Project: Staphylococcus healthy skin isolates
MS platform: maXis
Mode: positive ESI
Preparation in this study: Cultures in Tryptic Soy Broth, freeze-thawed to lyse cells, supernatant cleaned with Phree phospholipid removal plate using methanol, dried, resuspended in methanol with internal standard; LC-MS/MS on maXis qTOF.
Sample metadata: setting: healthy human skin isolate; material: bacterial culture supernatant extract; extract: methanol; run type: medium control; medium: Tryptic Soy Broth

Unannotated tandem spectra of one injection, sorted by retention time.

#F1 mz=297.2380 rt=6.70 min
111.116;531
238.259;999
239.227;593
257.156;572
257.245;603
260.161;479
262.179;364
279.167;739

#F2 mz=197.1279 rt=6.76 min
80.947;19
91.052;35
140.957;45
169.123;30
169.141;63
169.164;55
179.078;11
197.125;999

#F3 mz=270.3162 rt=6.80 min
211.148;999
241.105;379

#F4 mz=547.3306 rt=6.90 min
174.879;34
229.158;36
243.120;45
245.024;44
245.946;37
261.120;22
263.045;631
264.052;50
265.055;65
281.065;33
319.062;52
319.107;476
375.175;999
376.179;183
377.161;41
377.185;60
393.190;40
431.182;47
431.239;224
431.297;56
431.721;26
432.237;123
433.236;71
474.177;30
479.146;28
487.157;43
487.300;668
487.700;31
487.904;24
488.177;32
488.305;403
489.322;101
509.207;48
509.282;211
510.287;50
544.049;31

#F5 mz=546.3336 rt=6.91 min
183.966;48
234.046;35
243.069;40
246.053;24
263.042;260
264.048;45
267.191;39
316.078;45
317.806;24
318.997;102
319.063;35
319.107;331
319.222;20
320.112;66
337.115;29
375.079;31
375.169;999
375.214;36
376.145;50
376.180;190
376.777;55
393.182;19
414.178;20
431.108;36
431.230;341
432.214;70
432.248;91
435.987;23
473.236;51
487.297;861
488.302;267
489.306;46
490.228;31
506.292;27
512.865;52
543.446;17

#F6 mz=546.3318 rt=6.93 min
129.056;132
251.107;110
262.999;84
263.044;753
264.024;37
264.056;130
264.311;71
281.211;69
291.084;35
319.053;88
319.111;378
320.098;69
337.118;181
355.070;84
375.077;149
375.128;179
375.172;926
376.130;138
376.173;250
393.174;82
429.222;52
431.141;123
431.219;252
431.406;84
432.238;168
433.250;41
487.188;63
487.296;999
488.297;421
489.310;99
500.205;86
531.346;58

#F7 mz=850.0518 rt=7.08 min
167.096;68
202.005;80
212.903;62
227.910;68
229.007;53
236.966;100
245.943;53
246.926;64
254.980;72
256.964;87
299.930;65
303.149;53
320.926;58
324.896;66
328.940;62
328.989;105
341.021;53
383.953;54
388.973;95
390.168;62
402.752;66
431.943;118
483.984;57
528.961;89
543.935;54
675.989;288
678.947;68
679.021;50
679.345;51
695.009;55
695.998;101
768.995;58
807.848;51
807.996;999
808.998;238
810.008;101

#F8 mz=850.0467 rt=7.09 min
155.974;77
176.147;79
225.937;86
255.947;69
257.890;75
264.875;110
274.939;86
292.917;109
295.141;84
299.924;127
339.940;116
359.944;122
419.972;71
431.928;94
432.964;101
449.911;75
451.956;155
460.198;77
471.964;79
480.694;71
523.947;161
543.988;73
561.969;116
566.931;99
583.951;125
592.937;109
635.282;122
652.607;133
656.435;73
675.866;77
675.972;200
695.899;77
750.366;133
808.000;999
809.001;298
850.042;275

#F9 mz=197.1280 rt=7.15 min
169.093;72
169.134;217
169.946;22
197.125;999

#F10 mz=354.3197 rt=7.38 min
95.084;142
107.047;168
135.080;192
165.140;50
171.145;177
177.157;142
193.161;148
206.199;148
209.231;139
210.176;127
212.199;183
267.239;80
299.251;151
313.245;130
331.231;168
331.302;627
332.299;160
336.302;160
337.307;157
349.302;171
354.322;999

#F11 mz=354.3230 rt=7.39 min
86.048;240
97.103;199
101.042;193
109.108;168
111.083;159
113.070;143
117.079;209
135.119;93
142.943;72
147.074;202
191.145;184
193.160;159
195.119;149
205.114;149
212.175;128
219.156;165
222.054;156
302.300;174
313.281;128
314.092;190
314.317;165
319.270;100
319.304;663
331.293;367
331.311;352
332.317;401
333.073;140
333.317;146
336.322;162
337.329;159
349.300;84
354.320;999

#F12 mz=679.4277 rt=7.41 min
174.992;312
227.066;367
241.902;523
257.122;343
268.115;187
319.085;211
320.914;172
429.812;265
435.134;351
473.189;343
484.935;265
488.818;289
538.040;140
579.944;335
597.931;999
639.993;101
660.318;390
674.784;257
676.465;390
677.293;148
677.370;328

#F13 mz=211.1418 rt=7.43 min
98.058;147
166.121;102
183.146;65
211.144;999

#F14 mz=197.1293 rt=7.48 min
91.053;797
124.125;127
135.124;340
169.134;999
171.132;372
172.973;765
192.063;627

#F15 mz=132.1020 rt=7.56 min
86.097;258
132.103;999

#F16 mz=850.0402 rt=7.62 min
227.990;132
236.928;76
237.932;105
246.912;96
248.919;334
299.922;125
308.946;65
320.888;109
359.943;109
386.681;91
389.287;96
391.936;87
452.955;65
465.323;74
466.261;136
467.327;138
501.009;74
507.108;80
541.971;74
639.341;76
674.926;54
675.875;74
675.954;210
675.998;116
677.062;85
696.000;54
722.900;58
765.973;45
807.825;42
807.902;85
807.997;999
808.294;36
808.900;54
809.000;281
809.249;42
810.028;74

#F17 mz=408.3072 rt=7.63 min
81.014;59
95.037;92
109.009;72
122.063;131
164.108;54
178.117;41
190.857;52
192.102;67
192.141;80
197.133;77
206.101;85
206.143;72
211.076;82
221.172;125
222.168;33
236.157;356
238.141;84
250.136;43
250.178;999
251.175;79
252.218;21
266.168;116
267.167;107
281.692;21
339.054;102
353.970;97
406.287;130

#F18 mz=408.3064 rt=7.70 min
80.995;66
81.017;115
94.030;65
108.041;49
124.038;51
127.009;46
136.071;66
137.071;39
138.051;56
164.107;157
178.078;66
178.123;280
180.101;50
192.143;62
198.861;48
206.156;153
220.153;55
221.165;69
222.186;52
236.108;40
236.160;706
237.165;172
238.117;55
238.163;67
248.154;53
249.173;39
250.108;39
250.177;999
251.183;285
252.190;39
253.168;59
264.150;65
266.173;362
267.173;71
362.286;114
362.307;91

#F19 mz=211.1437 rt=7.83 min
86.102;145
111.118;135
179.065;173
183.133;80
183.148;93
195.076;76
211.141;999

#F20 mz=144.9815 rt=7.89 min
121.965;200
144.984;999

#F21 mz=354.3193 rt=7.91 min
113.081;240
115.012;107
203.150;94
203.192;266
210.995;206
214.160;184
273.145;236
307.067;210
313.301;223
331.296;999
332.252;189
332.324;116
336.311;171
349.314;270

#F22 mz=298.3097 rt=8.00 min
186.183;999
247.021;899
256.226;425

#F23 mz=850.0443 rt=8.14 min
180.969;59
181.151;101
243.943;72
245.936;52
254.971;48
266.897;58
299.918;40
313.898;43
320.915;52
336.935;52
359.947;59
369.966;41
387.248;43
403.014;56
411.978;60
432.951;61
449.028;41
449.924;41
471.965;42
500.998;42
504.762;41
523.014;48
543.894;45
543.983;60
565.303;39
583.901;43
607.987;41
609.616;46
622.971;43
676.913;47
676.978;61
688.913;45
788.013;51
807.833;59
808.002;999
809.018;205

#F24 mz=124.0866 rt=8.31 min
107.065;126
124.086;999

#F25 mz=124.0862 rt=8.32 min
123.087;177
123.965;173
124.086;999
124.428;52

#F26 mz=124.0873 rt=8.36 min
123.096;126
124.042;152
124.087;999

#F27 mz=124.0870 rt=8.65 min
123.075;44
123.091;75
124.050;54
124.086;999

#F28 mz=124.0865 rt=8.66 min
123.960;49
124.053;74
124.086;999
124.265;31

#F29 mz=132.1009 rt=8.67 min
86.097;999
121.970;836

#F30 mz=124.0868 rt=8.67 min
83.064;101
124.087;999

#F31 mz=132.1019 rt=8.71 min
109.788;125
132.102;999

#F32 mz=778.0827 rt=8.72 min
101.092;131
115.070;119
117.066;134
117.093;307
117.954;176
153.005;212
175.130;155
175.977;134
190.901;140
234.174;116
284.818;119
285.966;173
297.930;167
317.925;197
356.079;155
356.907;164
357.930;212
388.988;116
389.209;176
449.921;155
449.959;149
451.969;116
483.345;179
505.342;125
514.337;137
561.985;292
693.914;331
693.994;999
694.925;119
694.952;137
694.999;370
736.036;224
736.996;182
738.512;119
738.577;116
778.093;343

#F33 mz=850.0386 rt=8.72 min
175.990;45
216.952;51
227.925;56
228.912;47
236.958;69
245.927;44
247.923;44
258.945;47
290.069;48
290.833;44
315.942;49
316.136;52
319.932;54
320.925;66
326.969;61
328.957;49
353.266;54
373.088;64
388.980;45
389.942;48
421.987;50
431.939;49
473.880;50
479.828;49
523.942;60
543.952;61
544.973;54
552.020;50
555.025;57
586.618;50
675.968;112
808.000;999
808.947;55
808.996;162
810.010;55
850.040;441

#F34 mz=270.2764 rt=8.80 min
127.078;139
182.891;61
194.080;197
270.275;999

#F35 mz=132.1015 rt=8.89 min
86.091;385
132.102;999

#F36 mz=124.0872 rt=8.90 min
123.955;55
124.036;249
124.088;999

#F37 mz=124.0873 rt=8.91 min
76.427;55
120.609;114
124.086;999

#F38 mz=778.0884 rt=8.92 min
100.032;150
175.136;215
175.993;188
219.099;153
223.934;116
224.920;130
225.942;167
228.897;112
233.172;126
252.079;116
284.817;136
317.939;242
337.941;218
348.984;136
362.279;153
376.046;153
389.241;116
407.279;218
413.022;143
429.960;201
449.931;140
449.953;140
453.925;133
465.350;170
489.252;147
492.250;130
505.329;130
522.954;242
612.378;119
693.988;999
695.016;205
695.977;150
698.543;119
736.042;317
736.960;136
778.085;600

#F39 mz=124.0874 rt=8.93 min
123.095;57
123.961;52
124.039;55
124.087;999

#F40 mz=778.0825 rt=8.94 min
87.045;251
167.054;168
216.940;153
221.931;109
223.068;333
231.127;183
233.169;329
234.094;202
243.910;123
244.923;243
256.966;127
289.937;165
299.069;157
315.940;131
317.914;281
348.976;153
355.059;198
356.053;165
390.305;243
430.964;105
449.933;195
449.978;180
495.262;176
525.390;187
541.952;135
579.985;142
619.376;101
663.460;180
693.868;101
693.915;146
693.980;999
694.001;913
694.990;296
728.101;168
736.054;411
738.175;109
